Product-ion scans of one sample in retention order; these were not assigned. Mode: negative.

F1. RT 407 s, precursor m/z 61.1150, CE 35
BEGIN PEAKS
- 60.9918 (100)
END PEAKS

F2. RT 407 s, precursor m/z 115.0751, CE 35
BEGIN PEAKS
- 62.8959 (5)
- 68.9440 (4)
- 71.0126 (10)
- 71.0491 (10)
- 73.0394 (9)
- 74.9926 (6)
- 97.9301 (13)
- 115.0752 (100)
END PEAKS

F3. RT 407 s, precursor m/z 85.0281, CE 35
BEGIN PEAKS
- 63.9025 (6)
- 68.9550 (37)
- 85.0282 (100)
END PEAKS

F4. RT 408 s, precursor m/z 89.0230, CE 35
BEGIN PEAKS
- 68.9062 (1)
- 71.0126 (3)
- 73.0480 (1)
- 87.0075 (2)
- 89.0232 (100)
END PEAKS

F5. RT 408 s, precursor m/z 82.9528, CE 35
BEGIN PEAKS
- 66.9580 (5)
- 82.9529 (100)
END PEAKS

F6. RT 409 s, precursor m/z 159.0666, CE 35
BEGIN PEAKS
- 61.9871 (17)
- 65.0133 (7)
- 74.9925 (21)
- 76.9899 (6)
- 78.9176 (100)
- 93.0525 (11)
- 97.0281 (12)
- 106.0396 (8)
- 115.0752 (25)
- 118.0397 (6)
- 118.9408 (42)
- 132.0555 (12)
- 136.9514 (11)
- 159.0661 (26)
END PEAKS

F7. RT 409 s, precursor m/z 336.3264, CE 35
BEGIN PEAKS
- 51.0449 (2)
- 58.0286 (5)
- 74.9190 (3)
- 147.9893 (3)
- 222.0683 (3)
- 222.0791 (5)
- 254.9071 (3)
- 286.9266 (3)
- 318.8875 (3)
- 328.2389 (3)
- 336.3272 (100)
END PEAKS

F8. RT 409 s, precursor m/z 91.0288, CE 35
BEGIN PEAKS
- 50.0024 (22)
- 59.0126 (3)
- 59.9661 (8)
- 64.0181 (6)
- 74.9895 (46)
- 75.9610 (10)
- 91.0289 (100)
END PEAKS

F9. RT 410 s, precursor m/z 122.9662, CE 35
BEGIN PEAKS
- 54.0782 (16)
- 56.8952 (16)
- 56.9167 (15)
- 56.9946 (54)
- 58.0286 (18)
- 59.9841 (37)
- 64.0181 (18)
- 81.0446 (100)
- 82.0287 (46)
- 118.9012 (17)
END PEAKS

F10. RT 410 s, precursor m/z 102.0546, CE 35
BEGIN PEAKS
- 61.9871 (44)
- 63.8880 (4)
- 70.8909 (4)
- 72.9303 (4)
- 73.0282 (77)
- 87.9574 (5)
- 102.0547 (100)
END PEAKS

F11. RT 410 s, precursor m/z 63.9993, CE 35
BEGIN PEAKS
- 63.9612 (3)
- 63.9913 (100)
- 63.9994 (30)
END PEAKS

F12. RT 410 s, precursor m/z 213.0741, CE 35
BEGIN PEAKS
- 63.9612 (9)
- 64.9690 (20)
- 65.9684 (1)
- 92.0493 (3)
- 93.0527 (3)
- 136.0427 (2)
- 141.0005 (4)
- 142.0041 (5)
- 147.0998 (7)
- 148.1122 (1)
- 149.1154 (11)
- 156.0114 (2)
- 157.0152 (2)
- 213.0779 (100)
END PEAKS

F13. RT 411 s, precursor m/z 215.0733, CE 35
BEGIN PEAKS
- 65.9570 (10)
- 66.9648 (20)
- 92.0492 (2)
- 93.0526 (3)
- 138.0384 (2)
- 139.0420 (2)
- 142.9964 (3)
- 143.9998 (4)
- 144.0080 (4)
- 147.0998 (9)
- 148.9606 (2)
- 149.1154 (12)
- 159.0106 (2)
- 215.0735 (100)
END PEAKS

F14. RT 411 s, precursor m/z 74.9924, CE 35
BEGIN PEAKS
- 54.9655 (1)
- 58.9058 (1)
- 59.9660 (3)
- 74.9925 (100)
END PEAKS

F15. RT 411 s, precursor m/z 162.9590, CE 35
BEGIN PEAKS
- 56.9945 (100)
- 61.9871 (5)
- 121.0508 (15)
- 122.9664 (43)
- 140.9770 (30)
- 162.9591 (7)
END PEAKS

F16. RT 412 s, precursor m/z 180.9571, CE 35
BEGIN PEAKS
- 74.9925 (100)
- 140.9645 (49)
- 158.9752 (15)
END PEAKS

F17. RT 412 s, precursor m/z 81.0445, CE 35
BEGIN PEAKS
- 64.0180 (5)
- 65.0132 (19)
- 81.0445 (100)
END PEAKS

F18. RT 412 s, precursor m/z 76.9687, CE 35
BEGIN PEAKS
- 59.9661 (3)
- 59.9840 (2)
- 76.9688 (100)
END PEAKS

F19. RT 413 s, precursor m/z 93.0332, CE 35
BEGIN PEAKS
- 65.0133 (3)
- 65.0384 (2)
- 65.9973 (2)
- 66.0337 (1)
- 73.0102 (3)
- 74.9894 (2)
- 79.0373 (1)
- 93.0333 (100)
END PEAKS

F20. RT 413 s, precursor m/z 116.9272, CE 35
BEGIN PEAKS
- 73.0282 (1)
- 90.0084 (1)
- 99.9245 (19)
- 116.9273 (100)
END PEAKS

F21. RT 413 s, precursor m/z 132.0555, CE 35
BEGIN PEAKS
- 53.0550 (8)
- 65.0133 (25)
- 67.0289 (71)
- 77.0130 (12)
- 81.0446 (20)
- 91.0289 (100)
- 93.0000 (18)
- 105.0446 (24)
- 132.0557 (98)
END PEAKS

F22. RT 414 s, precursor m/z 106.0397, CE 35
BEGIN PEAKS
- 59.9952 (8)
- 64.0180 (10)
- 65.0132 (15)
- 79.0289 (1)
- 106.0398 (100)
END PEAKS

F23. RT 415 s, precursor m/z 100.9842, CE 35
BEGIN PEAKS
- 56.9945 (100)
- 58.0286 (21)
- 60.9919 (70)
- 74.9925 (73)
- 90.8768 (18)
END PEAKS

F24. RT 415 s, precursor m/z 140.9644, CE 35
BEGIN PEAKS
- 63.9612 (12)
- 74.9925 (100)
- 96.9588 (19)
END PEAKS

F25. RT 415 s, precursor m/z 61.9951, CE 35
BEGIN PEAKS
- 61.9871 (100)
- 61.9951 (26)
END PEAKS

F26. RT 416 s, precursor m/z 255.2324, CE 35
BEGIN PEAKS
- 255.2327 (100)
END PEAKS

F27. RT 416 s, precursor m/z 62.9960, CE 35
BEGIN PEAKS
- 60.9919 (1)
- 62.9961 (100)
END PEAKS

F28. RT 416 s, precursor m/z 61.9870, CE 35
BEGIN PEAKS
- 61.9871 (100)
- 61.9951 (26)
END PEAKS

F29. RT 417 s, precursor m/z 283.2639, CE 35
BEGIN PEAKS
- 283.2640 (100)
END PEAKS

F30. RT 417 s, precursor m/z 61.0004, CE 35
BEGIN PEAKS
- 60.9918 (100)
END PEAKS

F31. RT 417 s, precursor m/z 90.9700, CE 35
BEGIN PEAKS
- 50.0024 (18)
- 53.9389 (2)
- 59.0126 (5)
- 59.9660 (7)
- 64.0180 (5)
- 65.0133 (4)
- 71.0957 (2)
- 74.9895 (55)
- 75.9610 (8)
- 86.0155 (2)
- 90.9701 (100)
END PEAKS

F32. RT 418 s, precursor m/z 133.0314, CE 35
BEGIN PEAKS
- 65.0132 (10)
- 74.9895 (24)
- 91.0290 (17)
- 91.8945 (7)
- 93.0001 (100)
- 106.0399 (16)
- 115.0211 (11)
- 133.0315 (72)
END PEAKS

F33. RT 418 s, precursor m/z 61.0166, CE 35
BEGIN PEAKS
- 60.9918 (100)
END PEAKS

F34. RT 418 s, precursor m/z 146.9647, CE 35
BEGIN PEAKS
- 61.9871 (100)
END PEAKS

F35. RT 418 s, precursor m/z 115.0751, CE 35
BEGIN PEAKS
- 56.9572 (4)
- 59.0126 (5)
- 71.0126 (11)
- 71.0490 (9)
- 73.0396 (9)
- 74.9926 (11)
- 76.9167 (4)
- 97.9301 (11)
- 107.9123 (4)
- 115.0752 (100)
END PEAKS

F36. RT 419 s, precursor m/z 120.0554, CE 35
BEGIN PEAKS
- 53.9304 (3)
- 61.9871 (17)
- 65.0133 (4)
- 79.9559 (3)
- 118.0402 (4)
- 120.0555 (100)
END PEAKS

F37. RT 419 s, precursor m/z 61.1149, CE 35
BEGIN PEAKS
- 60.9918 (100)
END PEAKS

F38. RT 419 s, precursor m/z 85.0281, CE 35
BEGIN PEAKS
- 68.9550 (32)
- 82.9446 (6)
- 85.0282 (100)
END PEAKS

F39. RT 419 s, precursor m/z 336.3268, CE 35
BEGIN PEAKS
- 56.9385 (3)
- 58.0285 (4)
- 61.9870 (4)
- 193.0484 (3)
- 222.2840 (6)
- 299.2452 (3)
- 306.9137 (3)
- 336.3272 (100)
END PEAKS

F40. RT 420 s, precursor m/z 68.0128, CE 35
BEGIN PEAKS
- 50.0024 (31)
- 50.3191 (2)
- 61.2071 (2)
- 63.8118 (2)
- 65.9972 (3)
- 68.0129 (100)
END PEAKS

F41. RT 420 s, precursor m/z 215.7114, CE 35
BEGIN PEAKS
- 52.0684 (10)
- 66.9648 (28)
- 67.9613 (10)
- 68.9640 (16)
- 68.9690 (16)
- 82.0397 (11)
- 88.8785 (12)
- 89.9257 (10)
- 144.0079 (100)
- 148.1124 (18)
- 150.1191 (14)
- 181.0035 (11)
- 189.0773 (13)
- 204.1993 (11)
END PEAKS

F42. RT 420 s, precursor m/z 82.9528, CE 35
BEGIN PEAKS
- 66.9580 (5)
- 82.9529 (100)
END PEAKS

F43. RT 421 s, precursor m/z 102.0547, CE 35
BEGIN PEAKS
- 58.9388 (4)
- 61.9871 (38)
- 73.0282 (58)
- 76.9194 (4)
- 79.0871 (3)
- 102.0548 (100)
END PEAKS

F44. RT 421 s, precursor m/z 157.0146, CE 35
BEGIN PEAKS
- 74.9926 (12)
- 78.9721 (5)
- 79.9799 (6)
- 90.9701 (70)
- 92.0494 (14)
- 93.0527 (59)
- 115.0290 (3)
- 130.0400 (8)
- 157.0152 (100)
END PEAKS

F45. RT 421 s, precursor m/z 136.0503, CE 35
BEGIN PEAKS
- 54.0748 (32)
- 62.9137 (31)
- 63.9613 (45)
- 65.0133 (51)
- 65.9973 (61)
- 91.0645 (33)
- 118.0399 (57)
- 136.0508 (100)
END PEAKS

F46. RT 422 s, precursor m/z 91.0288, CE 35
BEGIN PEAKS
- 50.0024 (23)
- 59.0126 (5)
- 59.9661 (7)
- 64.0180 (4)
- 65.0133 (2)
- 74.9895 (55)
- 75.9609 (10)
- 91.0289 (100)
END PEAKS

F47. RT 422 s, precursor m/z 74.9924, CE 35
BEGIN PEAKS
- 59.9660 (2)
- 64.0516 (1)
- 71.0282 (1)
- 74.9925 (100)
END PEAKS

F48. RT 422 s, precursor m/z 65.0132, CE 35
BEGIN PEAKS
- 53.0976 (1)
- 57.0850 (1)
- 65.0133 (100)
END PEAKS

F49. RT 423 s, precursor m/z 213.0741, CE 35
BEGIN PEAKS
- 63.9612 (10)
- 64.9690 (21)
- 65.9684 (2)
- 92.0493 (3)
- 93.0526 (4)
- 136.0427 (3)
- 137.0463 (1)
- 141.0005 (4)
- 142.0041 (4)
- 147.0998 (7)
- 149.1154 (12)
- 156.0115 (2)
- 157.0153 (2)
- 213.0779 (100)
END PEAKS

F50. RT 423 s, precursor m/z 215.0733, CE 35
BEGIN PEAKS
- 65.9569 (10)
- 66.9648 (21)
- 92.0492 (2)
- 93.0527 (3)
- 138.0385 (2)
- 142.9960 (3)
- 143.9997 (5)
- 144.0078 (4)
- 147.0997 (8)
- 148.9609 (2)
- 149.1154 (12)
- 158.0073 (2)
- 159.0105 (2)
- 215.0734 (100)
END PEAKS

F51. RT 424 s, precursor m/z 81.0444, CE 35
BEGIN PEAKS
- 64.0180 (5)
- 65.0133 (18)
- 81.0445 (100)
END PEAKS

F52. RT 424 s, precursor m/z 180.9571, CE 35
BEGIN PEAKS
- 74.9925 (100)
- 140.9644 (51)
- 158.9753 (17)
- 180.9572 (5)
END PEAKS

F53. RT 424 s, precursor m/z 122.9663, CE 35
BEGIN PEAKS
- 51.0772 (13)
- 56.9946 (53)
- 58.0284 (15)
- 59.9841 (21)
- 60.9918 (16)
- 72.0811 (13)
- 79.1113 (13)
- 81.0445 (100)
- 82.0285 (35)
END PEAKS

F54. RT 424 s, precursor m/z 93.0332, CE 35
BEGIN PEAKS
- 59.9207 (1)
- 65.0134 (3)
- 65.0383 (1)
- 65.9973 (2)
- 66.0167 (1)
- 67.0896 (1)
- 69.0335 (1)
- 73.0103 (5)
- 74.9895 (2)
- 93.0333 (100)
END PEAKS

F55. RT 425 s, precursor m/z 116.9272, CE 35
BEGIN PEAKS
- 73.0282 (1)
- 90.0084 (1)
- 99.9245 (19)
- 116.9273 (100)
END PEAKS

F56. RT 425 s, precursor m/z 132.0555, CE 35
BEGIN PEAKS
- 62.0299 (9)
- 67.0289 (76)
- 77.0133 (11)
- 81.0445 (17)
- 84.9363 (9)
- 91.0289 (100)
- 92.9999 (15)
- 105.0446 (43)
- 106.1276 (13)
- 132.0556 (91)
END PEAKS

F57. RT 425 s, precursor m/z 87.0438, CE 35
BEGIN PEAKS
- 55.7531 (3)
- 56.7896 (3)
- 59.3808 (3)
- 61.7166 (3)
- 63.8289 (3)
- 63.9267 (3)
- 63.9371 (3)
- 68.8409 (4)
- 75.7107 (3)
- 75.7316 (3)
- 84.4424 (3)
- 87.0439 (100)
END PEAKS

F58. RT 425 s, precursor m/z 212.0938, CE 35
BEGIN PEAKS
- 63.9612 (47)
- 64.9690 (100)
- 92.0493 (27)
- 136.0426 (22)
- 141.0005 (44)
- 146.0965 (35)
- 148.1121 (61)
- 156.0115 (19)
END PEAKS

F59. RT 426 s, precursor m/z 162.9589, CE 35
BEGIN PEAKS
- 56.9945 (100)
- 61.9870 (5)
- 121.0507 (16)
- 122.9664 (40)
- 140.9770 (25)
- 162.9592 (8)
END PEAKS

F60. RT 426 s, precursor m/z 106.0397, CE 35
BEGIN PEAKS
- 59.9953 (11)
- 64.0180 (11)
- 65.0133 (14)
- 79.0287 (1)
- 106.0399 (100)
END PEAKS

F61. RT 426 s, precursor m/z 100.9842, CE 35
BEGIN PEAKS
- 53.9811 (16)
- 56.9945 (100)
- 58.0285 (40)
- 60.9918 (50)
- 64.9162 (18)
- 74.9925 (69)
END PEAKS

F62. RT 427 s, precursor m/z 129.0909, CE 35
BEGIN PEAKS
- 51.0674 (18)
- 76.9570 (16)
- 85.0644 (18)
- 129.0909 (100)
END PEAKS

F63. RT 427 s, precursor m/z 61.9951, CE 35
BEGIN PEAKS
- 61.9871 (100)
- 61.9951 (24)
END PEAKS

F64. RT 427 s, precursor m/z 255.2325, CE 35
BEGIN PEAKS
- 255.2327 (100)
END PEAKS

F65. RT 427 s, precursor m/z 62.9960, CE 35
BEGIN PEAKS
- 62.9961 (100)
END PEAKS

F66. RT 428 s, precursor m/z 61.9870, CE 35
BEGIN PEAKS
- 61.9871 (100)
- 61.9951 (26)
END PEAKS

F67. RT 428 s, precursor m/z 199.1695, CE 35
BEGIN PEAKS
- 57.9110 (4)
- 61.9871 (3)
- 71.0598 (4)
- 74.9924 (11)
- 80.9915 (4)
- 109.1284 (4)
- 132.9830 (18)
- 155.0140 (5)
- 155.1064 (5)
- 172.9757 (18)
- 180.9987 (13)
- 199.1696 (100)
END PEAKS

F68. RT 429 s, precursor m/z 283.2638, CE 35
BEGIN PEAKS
- 218.5295 (1)
- 283.2640 (100)
END PEAKS

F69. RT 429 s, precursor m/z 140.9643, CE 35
BEGIN PEAKS
- 63.9612 (12)
- 74.9925 (100)
- 96.9588 (10)
END PEAKS

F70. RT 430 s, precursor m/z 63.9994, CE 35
BEGIN PEAKS
- 62.9961 (1)
- 63.9613 (2)
- 63.9913 (100)
- 63.9994 (26)
END PEAKS

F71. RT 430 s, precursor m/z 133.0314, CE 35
BEGIN PEAKS
- 65.0132 (32)
- 74.9896 (21)
- 74.9922 (6)
- 79.1100 (7)
- 91.0290 (17)
- 92.0243 (7)
- 92.0322 (10)
- 93.0000 (100)
- 106.0397 (13)
- 118.0823 (7)
- 133.0315 (48)
END PEAKS

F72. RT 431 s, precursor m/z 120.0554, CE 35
BEGIN PEAKS
- 59.9510 (3)
- 61.9870 (13)
- 77.0903 (3)
- 79.0288 (5)
- 82.9993 (3)
- 103.9187 (4)
- 120.0555 (100)
END PEAKS

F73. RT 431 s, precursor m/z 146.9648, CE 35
BEGIN PEAKS
- 61.9871 (100)
END PEAKS

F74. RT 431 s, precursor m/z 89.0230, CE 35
BEGIN PEAKS
- 71.0126 (3)
- 71.0885 (1)
- 87.0074 (1)
- 89.0231 (100)
END PEAKS

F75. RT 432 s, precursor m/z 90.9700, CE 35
BEGIN PEAKS
- 50.0024 (17)
- 59.0126 (3)
- 59.9660 (6)
- 64.0179 (3)
- 74.9894 (43)
- 75.9609 (9)
- 86.9194 (2)
- 90.9700 (100)
END PEAKS

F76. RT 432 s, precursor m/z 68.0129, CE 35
BEGIN PEAKS
- 50.0024 (40)
- 63.8061 (2)
- 65.9973 (3)
- 66.4782 (2)
- 66.4878 (2)
- 68.0129 (100)
END PEAKS

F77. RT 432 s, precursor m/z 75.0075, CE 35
BEGIN PEAKS
- 59.9660 (100)
- 64.9956 (32)
- 72.9429 (29)
END PEAKS

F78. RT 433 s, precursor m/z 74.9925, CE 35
BEGIN PEAKS
- 59.9660 (3)
- 74.9925 (100)
END PEAKS

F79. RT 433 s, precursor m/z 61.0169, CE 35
BEGIN PEAKS
- 60.9918 (100)
END PEAKS

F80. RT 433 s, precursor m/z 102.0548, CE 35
BEGIN PEAKS
- 61.9871 (36)
- 73.0282 (75)
- 75.8910 (4)
- 85.0281 (5)
- 102.0548 (100)
END PEAKS

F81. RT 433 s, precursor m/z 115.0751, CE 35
BEGIN PEAKS
- 71.0491 (6)
- 73.0394 (10)
- 74.9925 (8)
- 97.9301 (14)
- 110.0680 (4)
- 115.0752 (100)
END PEAKS

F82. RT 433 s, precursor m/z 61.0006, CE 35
BEGIN PEAKS
- 60.9918 (100)
END PEAKS

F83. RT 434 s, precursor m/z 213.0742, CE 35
BEGIN PEAKS
- 63.9612 (10)
- 64.9690 (21)
- 92.0493 (3)
- 93.0527 (3)
- 136.0428 (3)
- 137.0461 (1)
- 141.0006 (4)
- 142.0042 (5)
- 147.0998 (8)
- 148.1122 (1)
- 149.1155 (12)
- 156.0116 (2)
- 157.0152 (2)
- 213.0780 (100)
END PEAKS

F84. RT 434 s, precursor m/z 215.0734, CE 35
BEGIN PEAKS
- 65.9570 (11)
- 66.9648 (25)
- 92.0493 (3)
- 93.0526 (4)
- 138.0386 (2)
- 142.9962 (4)
- 143.9997 (5)
- 144.0081 (5)
- 147.0998 (8)
- 148.9608 (5)
- 149.1155 (15)
- 158.0072 (2)
- 159.0108 (3)
- 215.0736 (100)
END PEAKS

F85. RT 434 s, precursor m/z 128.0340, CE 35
BEGIN PEAKS
- 59.0554 (5)
- 79.0413 (6)
- 79.9561 (12)
- 90.9393 (6)
- 128.0341 (100)
END PEAKS

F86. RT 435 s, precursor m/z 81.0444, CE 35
BEGIN PEAKS
- 64.0180 (5)
- 65.0132 (19)
- 81.0445 (100)
END PEAKS

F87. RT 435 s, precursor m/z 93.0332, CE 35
BEGIN PEAKS
- 65.0132 (3)
- 65.0384 (2)
- 65.9973 (2)
- 68.9144 (1)
- 73.0102 (4)
- 74.9895 (2)
- 93.0333 (100)
END PEAKS

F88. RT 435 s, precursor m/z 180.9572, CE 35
BEGIN PEAKS
- 74.9925 (100)
- 140.9644 (46)
- 158.9752 (15)
- 180.9573 (5)
END PEAKS

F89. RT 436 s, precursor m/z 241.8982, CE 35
BEGIN PEAKS
- 59.0288 (23)
- 61.9871 (100)
- 82.8669 (23)
- 83.0305 (26)
- 180.1497 (30)
- 198.1130 (35)
END PEAKS

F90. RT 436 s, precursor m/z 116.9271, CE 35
BEGIN PEAKS
- 73.0282 (1)
- 90.0085 (1)
- 99.9245 (19)
- 116.9273 (100)
END PEAKS

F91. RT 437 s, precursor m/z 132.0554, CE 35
BEGIN PEAKS
- 64.0204 (11)
- 67.0289 (91)
- 77.0132 (15)
- 81.0445 (26)
- 91.0288 (100)
- 93.0002 (19)
- 105.0445 (33)
- 132.0555 (93)
END PEAKS

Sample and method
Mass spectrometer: Q Exactive
Run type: blank
Method: HILIC negative mode DDA
Data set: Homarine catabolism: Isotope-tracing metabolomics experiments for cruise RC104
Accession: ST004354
